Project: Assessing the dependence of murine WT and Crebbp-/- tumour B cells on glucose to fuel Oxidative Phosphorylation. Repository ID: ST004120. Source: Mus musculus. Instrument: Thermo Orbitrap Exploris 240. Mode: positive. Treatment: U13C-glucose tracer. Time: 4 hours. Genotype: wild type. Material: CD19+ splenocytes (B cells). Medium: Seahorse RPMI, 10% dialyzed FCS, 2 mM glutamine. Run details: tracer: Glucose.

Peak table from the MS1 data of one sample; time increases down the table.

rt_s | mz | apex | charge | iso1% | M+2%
651 | 828.926 | 6.8e4 | - | - | -
651 | 779.975 | 4.7e4 | - | - | -
652 | 194.085 | 7.5e5 | - | - | -
652 | 621.820 | 9.1e4 | - | - | -
652 | 92.071 | 8.8e4 | - | - | -
653 | 714.643 | 2.0e5 | - | - | -
654 | 779.337 | 6.3e4 | - | - | -
655 | 194.085 | 7.2e5 | - | - | -
655 | 618.074 | 4.7e4 | - | - | -
656 | 142.948 | 2.4e5 | - | - | -
657 | 176.092 | 6.4e4 | - | - | -
657 | 298.187 | 4.4e4 | - | - | -
657 | 779.610 | 1.0e5 | - | - | -
657 | 617.823 | 5.1e4 | - | - | -
658 | 779.428 | 1.3e5 | - | - | -
658 | 714.894 | 1.3e5 | - | - | -
658 | 369.250 | 4.8e4 | - | - | -
658 | 779.884 | 4.6e4 | - | - | -
659 | 189.160 | 4.9e5 | 1 | 10 | -
659 | 212.089 | 3.3e5 | - | - | -
660 | 714.476 | 1.2e5 | - | - | -
661 | 177.958 | 9.0e4 | - | - | -
661 | 715.061 | 8.2e4 | - | - | -
661 | 188.176 | 5.6e4 | - | - | -
662 | 617.948 | 5.5e4 | - | - | -
663 | 218.984 | 2.2e5 | - | - | -
663 | 473.995 | 4.7e4 | - | - | -
664 | 779.702 | 1.3e5 | - | - | -
665 | 357.250 | 1.3e5 | 1 | 22 | -
665 | 179.128 | 6.3e4 | - | - | -
665 | 712.363 | 6.2e4 | - | - | -
666 | 621.695 | 1.1e5 | - | - | -
667 | 828.758 | 7.7e4 | - | - | -
669 | 714.727 | 1.4e5 | - | - | -
671 | 604.089 | 4.9e4 | - | - | -
674 | 194.085 | 7.6e5 | - | - | -
674 | 857.671 | 5.5e4 | - | - | -
674 | 316.162 | 4.8e4 | - | - | -
676 | 857.570 | 4.3e4 | - | - | -
681 | 382.201 | 1.7e5 | - | - | -
682 | 315.159 | 3.1e5 | - | - | -
682 | 511.980 | 4.6e4 | - | - | -
684 | 133.097 | 1.6e5 | - | - | -
686 | 212.098 | 5.9e5 | - | - | -
686 | 212.101 | 3.3e5 | - | - | -
686 | 621.068 | 4.8e4 | - | - | -
687 | 354.036 | 1.7e5 | - | - | -
687 | 201.973 | 9.7e4 | - | - | -
687 | 827.755 | 6.4e4 | - | - | -
688 | 194.085 | 7.5e5 | - | - | -
689 | 118.086 | 7.3e5 | - | - | -
689 | 228.196 | 4.8e5 | - | - | -
689 | 276.196 | 4.3e5 | - | - | -
689 | 621.193 | 1.3e5 | - | - | -
689 | 353.207 | 1.1e5 | - | - | -
689 | 315.301 | 8.7e4 | - | - | -
689 | 299.258 | 8.6e4 | - | - | -
689 | 419.316 | 6.2e4 | - | - | -
689 | 316.285 | 5.8e4 | - | - | -
689 | 271.227 | 5.4e4 | - | - | -
689 | 482.405 | 5.1e4 | - | - | -
689 | 712.365 | 4.9e4 | - | - | -
689 | 614.484 | 4.7e4 | - | - | -
689 | 343.154 | 4.6e4 | - | - | -
694 | 203.007 | 1.7e5 | - | - | -
697 | 827.923 | 1.6e5 | - | - | -
697 | 217.950 | 1.4e5 | - | - | -
697 | 354.024 | 5.0e4 | - | - | -
698 | 220.925 | 1.2e5 | - | - | -
700 | 194.085 | 9.0e5 | - | - | -
700 | 714.811 | 5.4e4 | - | - | -
701 | 100.077 | 1.3e5 | - | - | -
702 | 828.759 | 6.8e4 | - | - | -
702 | 370.001 | 6.8e4 | - | - | -
703 | 212.098 | 7.9e5 | - | - | -
703 | 621.695 | 5.1e4 | - | - | -
704 | 348.019 | 4.4e4 | - | - | -
706 | 621.444 | 1.3e5 | - | - | -
707 | 212.089 | 3.1e5 | - | - | -
708 | 194.085 | 7.9e5 | - | - | -
708 | 255.098 | 1.0e5 | - | - | -
708 | 710.651 | 4.8e4 | - | - | -
710 | 176.924 | 5.4e4 | - | - | -
711 | 198.124 | 8.2e4 | - | - | -
711 | 223.955 | 5.4e4 | - | - | -
712 | 212.088 | 2.8e5 | - | - | -
712 | 523.998 | 4.6e4 | - | - | -
713 | 621.069 | 5.4e4 | - | - | -
714 | 246.181 | 6.6e5 | 1 | 12 | -
714 | 194.085 | 7.9e5 | - | - | -
718 | 194.102 | 5.3e4 | - | - | -
721 | 239.932 | 4.4e4 | - | - | -
722 | 621.695 | 6.8e4 | - | - | -
723 | 95.061 | 9.9e5 | - | - | -
723 | 194.085 | 7.5e5 | - | - | -
724 | 827.756 | 4.6e4 | - | - | -
726 | 407.191 | 4.4e4 | - | - | -
728 | 118.086 | 6.4e5 | - | - | -
728 | 130.086 | 7.3e4 | - | - | -
728 | 179.064 | 4.7e4 | - | - | -
729 | 212.089 | 3.0e5 | - | - | -
731 | 147.113 | 3.0e5 | 1 | 7 | -
732 | 358.201 | 2.1e5 | - | - | -
732 | 709.648 | 6.7e4 | - | - | -
732 | 212.053 | 6.1e4 | - | - | -
733 | 95.061 | 9.4e5 | - | - | -
733 | 128.071 | 5.0e4 | - | - | -
735 | 212.139 | 4.5e4 | - | - | -
738 | 343.165 | 4.5e4 | - | - | -
739 | 261.121 | 9.5e4 | - | - | -
742 | 95.061 | 9.7e5 | - | - | -
744 | 621.444 | 8.9e4 | - | - | -
744 | 212.138 | 5.8e4 | - | - | -
746 | 828.591 | 5.4e4 | - | - | -
748 | 118.086 | 6.3e5 | - | - | -
748 | 212.103 | 2.7e5 | - | - | -
751 | 194.085 | 8.6e5 | - | - | -
751 | 175.113 | 1.9e5 | - | - | -
751 | 238.643 | 1.1e5 | 2 | 23 | -
753 | 212.099 | 6.4e5 | - | - | -
753 | 118.086 | 6.3e5 | - | - | -
753 | 101.079 | 3.3e5 | - | - | -
753 | 116.071 | 1.4e5 | - | - | -
753 | 158.092 | 1.4e5 | - | - | -
753 | 212.105 | 1.1e5 | - | - | -
753 | 226.180 | 7.5e4 | - | - | -
753 | 219.083 | 6.1e4 | - | - | -
753 | 114.055 | 4.8e4 | - | - | -
754 | 176.116 | 4.2e5 | 1 | 6 | -
754 | 197.101 | 2.2e5 | - | - | -
754 | 254.093 | 5.1e4 | - | - | -
754 | 432.013 | 5.0e4 | - | - | -
754 | 308.197 | 4.9e4 | - | - | -
754 | 157.108 | 4.7e4 | - | - | -
755 | 130.098 | 2.0e5 | - | - | -
755 | 127.098 | 1.2e5 | - | - | -
755 | 174.087 | 5.5e4 | - | - | -
755 | 295.078 | 4.6e4 | - | - | -
756 | 175.115 | 2.2e5 | - | - | -
756 | 597.295 | 1.2e5 | 1 | 29 | -
756 | 115.123 | 7.4e4 | - | - | -
756 | 368.196 | 5.4e4 | - | - | -
757 | 621.319 | 9.5e4 | - | - | -
757 | 621.570 | 7.1e4 | - | - | -
758 | 212.090 | 3.2e5 | - | - | -
759 | 118.086 | 6.9e5 | - | - | -
759 | 175.132 | 5.4e4 | - | - | -
760 | 621.194 | 9.0e4 | - | - | -
760 | 710.508 | 4.6e4 | - | - | -
762 | 621.445 | 7.2e4 | - | - | -
764 | 168.096 | 5.8e4 | - | - | -
765 | 164.067 | 4.5e4 | - | - | -
765 | 172.153 | 4.4e4 | - | - | -
770 | 161.107 | 3.4e5 | - | - | -
771 | 186.124 | 2.9e5 | - | - | -
771 | 709.649 | 5.1e4 | - | - | -
771 | 125.038 | 4.4e4 | - | - | -
773 | 212.088 | 2.8e5 | - | - | -
773 | 212.054 | 4.7e4 | - | - | -
777 | 128.082 | 1.2e5 | - | - | -
777 | 291.069 | 1.2e5 | - | - | -
779 | 198.905 | 7.3e4 | - | - | -
782 | 95.061 | 9.5e5 | - | - | -
783 | 118.086 | 6.4e5 | - | - | -
783 | 194.085 | 8.1e5 | - | - | -
783 | 212.109 | 5.6e4 | - | - | -
785 | 621.570 | 4.6e4 | - | - | -
786 | 274.057 | 7.6e4 | - | - | -
787 | 118.086 | 6.2e5 | - | - | -
789 | 828.257 | 9.7e4 | - | - | -
790 | 192.159 | 6.5e4 | - | - | -
791 | 194.085 | 8.1e5 | - | - | -
791 | 828.090 | 9.4e4 | - | - | -
791 | 133.079 | 5.5e4 | - | - | -
793 | 139.018 | 2.0e5 | - | - | -
793 | 252.049 | 4.4e4 | - | - | -
797 | 212.138 | 5.7e4 | - | - | -
801 | 212.051 | 5.4e4 | - | - | -
801 | 621.444 | 4.4e4 | - | - | -
803 | 97.991 | 3.2e5 | - | - | -
803 | 461.139 | 7.4e4 | - | - | -
804 | 194.085 | 9.2e5 | - | - | -
807 | 212.053 | 5.1e4 | - | - | -
808 | 212.090 | 2.5e5 | - | - | -
810 | 194.085 | 7.8e5 | - | - | -
810 | 102.055 | 1.8e5 | - | - | -
810 | 274.994 | 7.8e4 | - | - | -
811 | 118.086 | 5.9e5 | - | - | -
811 | 251.054 | 6.4e4 | - | - | -
813 | 95.061 | 9.8e5 | - | - | -
813 | 101.079 | 3.5e5 | - | - | -
815 | 280.984 | 4.8e4 | - | - | -
818 | 212.088 | 2.7e5 | - | - | -
819 | 212.052 | 5.2e4 | - | - | -
820 | 290.035 | 1.2e5 | - | - | -
821 | 212.089 | 3.5e5 | - | - | -
821 | 233.968 | 7.3e4 | - | - | -
822 | 100.074 | 6.3e4 | - | - | -
824 | 212.138 | 6.0e4 | - | - | -
825 | 313.934 | 5.0e4 | - | - | -
826 | 194.085 | 8.4e5 | - | - | -
826 | 212.103 | 3.0e5 | - | - | -
827 | 277.199 | 9.2e4 | - | - | -
827 | 175.133 | 5.6e4 | - | - | -
827 | 438.379 | 5.4e4 | - | - | -
828 | 118.086 | 6.3e5 | - | - | -
829 | 123.040 | 2.5e5 | - | - | -
830 | 275.091 | 1.1e5 | - | - | -
830 | 343.165 | 6.9e4 | - | - | -
830 | 827.923 | 4.3e4 | - | - | -
831 | 212.098 | 6.0e5 | - | - | -
831 | 212.102 | 2.9e5 | - | - | -
832 | 621.319 | 4.6e4 | - | - | -
834 | 102.055 | 2.2e5 | - | - | -
836 | 311.945 | 5.0e4 | - | - | -
837 | 95.061 | 8.9e5 | - | - | -
837 | 118.086 | 6.1e5 | - | - | -
837 | 511.733 | 1.9e5 | 2 | 55 | -
837 | 198.001 | 9.7e4 | - | - | -
837 | 346.982 | 5.2e4 | - | - | -
837 | 252.049 | 4.5e4 | - | - | -
838 | 709.792 | 6.8e4 | - | - | -
841 | 137.984 | 6.1e4 | - | - | -
842 | 212.089 | 3.0e5 | - | - | -
843 | 335.158 | 5.9e4 | - | - | -
843 | 616.288 | 4.4e4 | - | - | -
848 | 95.061 | 9.0e5 | - | - | -
848 | 405.200 | 3.6e5 | - | - | -
848 | 193.095 | 1.2e5 | - | - | -
849 | 445.165 | 7.1e5 | - | - | -
849 | 215.094 | 1.5e5 | - | - | -
849 | 447.161 | 7.4e4 | - | - | -
849 | 256.984 | 5.9e4 | - | - | -
850 | 194.085 | 8.2e5 | - | - | -
850 | 118.086 | 6.1e5 | - | - | -
850 | 301.147 | 1.1e5 | - | - | -
850 | 710.221 | 9.5e4 | - | - | -
851 | 291.640 | 4.7e5 | - | - | -
851 | 257.968 | 4.5e4 | - | - | -
852 | 212.089 | 2.8e5 | - | - | -
853 | 283.165 | 4.4e4 | - | - | -
854 | 212.089 | 2.9e5 | - | - | -
857 | 421.174 | 7.1e4 | - | - | -
857 | 212.139 | 5.8e4 | - | - | -
857 | 174.001 | 5.2e4 | - | - | -
858 | 250.051 | 6.9e5 | - | - | -
859 | 212.083 | 6.7e4 | - | - | -
859 | 545.999 | 4.9e4 | - | - | -
861 | 194.085 | 8.7e5 | - | - | -
861 | 450.011 | 5.5e4 | - | - | -
862 | 101.079 | 3.5e5 | - | - | -
862 | 292.142 | 1.2e5 | 2 | 21 | -
862 | 197.017 | 9.7e4 | - | - | -
862 | 273.960 | 8.9e4 | - | - | -
862 | 351.938 | 8.7e4 | - | - | -
862 | 212.054 | 4.7e4 | - | - | -
864 | 274.944 | 4.9e4 | - | - | -
865 | 95.061 | 9.2e5 | - | - | -
865 | 194.085 | 9.0e5 | - | - | -
865 | 118.086 | 6.2e5 | - | - | -
865 | 397.686 | 1.1e5 | - | - | -
865 | 122.006 | 6.9e4 | - | - | -
865 | 143.040 | 5.2e4 | - | - | -
866 | 212.089 | 3.1e5 | - | - | -
866 | 290.123 | 1.8e5 | 1 | 18 | -
866 | 503.230 | 5.7e4 | - | - | -
867 | 710.365 | 6.8e4 | - | - | -
868 | 397.184 | 3.0e5 | - | - | -
869 | 212.089 | 2.5e5 | - | - | -
869 | 656.253 | 1.1e5 | - | - | -
869 | 297.960 | 6.9e4 | - | - | -
870 | 119.040 | 7.0e4 | - | - | -
871 | 212.099 | 5.6e5 | - | - | -
871 | 100.077 | 1.4e5 | - | - | -
871 | 502.728 | 1.3e5 | - | - | -
871 | 828.089 | 7.7e4 | - | - | -
872 | 222.920 | 5.4e4 | - | - | -
873 | 446.169 | 1.1e5 | - | - | -
873 | 252.049 | 5.0e4 | - | - | -
873 | 212.053 | 4.3e4 | - | - | -
874 | 374.904 | 9.1e4 | - | - | -
874 | 356.006 | 7.6e4 | - | - | -
875 | 212.139 | 5.0e4 | - | - | -
876 | 118.086 | 6.1e5 | - | - | -
877 | 406.189 | 8.7e5 | 1 | 11 | -
877 | 96.957 | 1.2e5 | - | - | -
877 | 827.923 | 4.7e4 | 2 | 77 | -
878 | 242.907 | 4.7e4 | - | - | -
879 | 710.078 | 1.1e5 | - | - | -
880 | 406.691 | 2.9e5 | 2 | 32 | -
881 | 128.954 | 5.4e5 | - | - | -
882 | 296.926 | 1.1e5 | - | - | -
882 | 710.365 | 5.5e4 | - | - | -
884 | 95.061 | 8.6e5 | - | - | -
884 | 118.086 | 5.7e5 | - | - | -
884 | 339.621 | 9.2e4 | - | - | -
885 | 235.080 | 3.2e5 | - | - | -
885 | 214.102 | 5.6e4 | - | - | -
886 | 120.972 | 6.9e4 | - | - | -
886 | 136.950 | 5.6e4 | - | - | -
886 | 709.792 | 5.3e4 | - | - | -
887 | 600.284 | 2.0e5 | 1 | 29 | -
887 | 162.929 | 1.6e5 | - | - | -
887 | 263.146 | 9.3e4 | - | - | -
887 | 212.079 | 4.6e4 | - | - | -
887 | 212.109 | 4.4e4 | - | - | -
888 | 236.073 | 1.8e5 | - | - | -
888 | 216.066 | 6.8e4 | - | - | -
888 | 260.880 | 5.9e4 | - | - | -
888 | 212.106 | 5.3e4 | - | - | -
888 | 376.018 | 5.1e4 | - | - | -
888 | 238.898 | 5.0e4 | - | - | -
889 | 194.085 | 7.0e5 | - | - | -
889 | 218.949 | 1.0e5 | - | - | -
889 | 406.202 | 8.6e4 | - | - | -
889 | 828.090 | 7.4e4 | - | - | -
890 | 202.922 | 3.3e5 | - | - | -
890 | 164.930 | 2.7e5 | - | - | -
890 | 212.101 | 2.2e5 | - | - | -
890 | 296.052 | 2.1e5 | 1 | 12 | -
890 | 256.059 | 1.2e5 | - | - | -
890 | 709.935 | 8.5e4 | - | - | -
890 | 362.898 | 7.5e4 | - | - | -
890 | 144.927 | 7.3e4 | - | - | -
890 | 710.221 | 5.4e4 | - | - | -
891 | 362.023 | 1.7e5 | - | - | -
891 | 186.944 | 1.6e5 | - | - | -
892 | 140.972 | 9.1e4 | - | - | -
892 | 467.147 | 4.4e4 | - | - | -
893 | 268.893 | 2.5e5 | - | - | -
893 | 186.912 | 2.4e5 | - | - | -
893 | 180.964 | 1.3e5 | - | - | -
893 | 226.937 | 1.3e5 | - | - | -
893 | 206.943 | 6.9e4 | - | - | -
893 | 250.892 | 6.7e4 | - | - | -
893 | 290.884 | 5.1e4 | - | - | -
893 | 306.903 | 4.9e4 | - | - | -
894 | 226.904 | 2.4e5 | - | - | -
894 | 266.897 | 1.7e5 | - | - | -
894 | 212.102 | 1.7e5 | - | - | -
894 | 308.886 | 1.7e5 | - | - | -
894 | 292.908 | 1.4e5 | - | - | -
894 | 358.880 | 1.0e5 | - | - | -
894 | 402.016 | 9.5e4 | - | - | -
894 | 398.873 | 8.2e4 | - | - | -
894 | 414.850 | 7.2e4 | - | - | -
894 | 332.869 | 7.0e4 | - | - | -
894 | 424.024 | 6.0e4 | - | - | -
894 | 340.041 | 5.5e4 | - | - | -
894 | 334.865 | 5.3e4 | - | - | -
894 | 184.920 | 5.3e4 | - | - | -
894 | 352.876 | 4.9e4 | - | - | -
895 | 374.858 | 1.4e5 | - | - | -
895 | 484.896 | 1.3e5 | - | - | -
895 | 378.880 | 1.1e5 | - | - | -
895 | 312.908 | 9.3e4 | - | - | -
895 | 464.845 | 8.0e4 | - | - | -
895 | 546.793 | 7.8e4 | - | - | -
895 | 286.928 | 7.5e4 | - | - | -
895 | 213.101 | 7.0e4 | - | - | -
895 | 440.830 | 4.9e4 | - | - | -
895 | 522.841 | 4.6e4 | - | - | -
895 | 242.914 | 4.4e4 | - | - | -
895 | 460.841 | 6.4e4 | - | - | -
895 | 444.851 | 6.3e4 | - | - | -
895 | 480.822 | 6.0e4 | - | - | -
895 | 530.816 | 5.8e4 | - | - | -
895 | 690.807 | 5.4e4 | - | - | -
895 | 467.988 | 5.3e4 | - | - | -
895 | 570.809 | 4.6e4 | - | - | -
897 | 582.273 | 1.7e5 | - | - | -
898 | 118.086 | 6.6e5 | - | - | -
902 | 186.124 | 3.0e5 | - | - | -
902 | 212.104 | 1.1e5 | - | - | -
902 | 100.077 | 9.4e4 | - | - | -
902 | 250.178 | 6.2e4 | - | - | -
902 | 855.767 | 4.4e4 | - | - | -
905 | 95.061 | 9.2e5 | - | - | -
905 | 168.940 | 1.5e5 | - | - | -
905 | 70.316 | 7.2e4 | - | - | -
905 | 709.786 | 4.4e4 | - | - | -
906 | 130.958 | 5.6e5 | - | - | -
906 | 234.904 | 8.0e4 | - | - | -
906 | 462.147 | 5.8e4 | - | - | -
907 | 634.820 | 1.6e5 | - | - | -
907 | 286.928 | 7.8e4 | - | - | -
908 | 340.868 | 1.8e5 | - | - | -
908 | 382.905 | 1.6e5 | - | - | -
908 | 72.759 | 1.4e5 | - | - | -
908 | 226.993 | 1.1e5 | - | - | -
908 | 740.817 | 1.1e5 | - | - | -
908 | 761.797 | 1.1e5 | - | - | -
908 | 655.332 | 9.0e4 | - | - | -
908 | 318.906 | 8.4e4 | - | - | -
908 | 292.876 | 7.2e4 | - | - | -
908 | 358.919 | 8.8e5 | 1 | 8 | 8
908 | 130.958 | 6.5e5 | - | - | -
908 | 621.857 | 2.5e5 | - | - | -
908 | 801.314 | 2.4e5 | 2 | 156 | -
908 | 791.795 | 2.4e5 | 1 | 29 | -
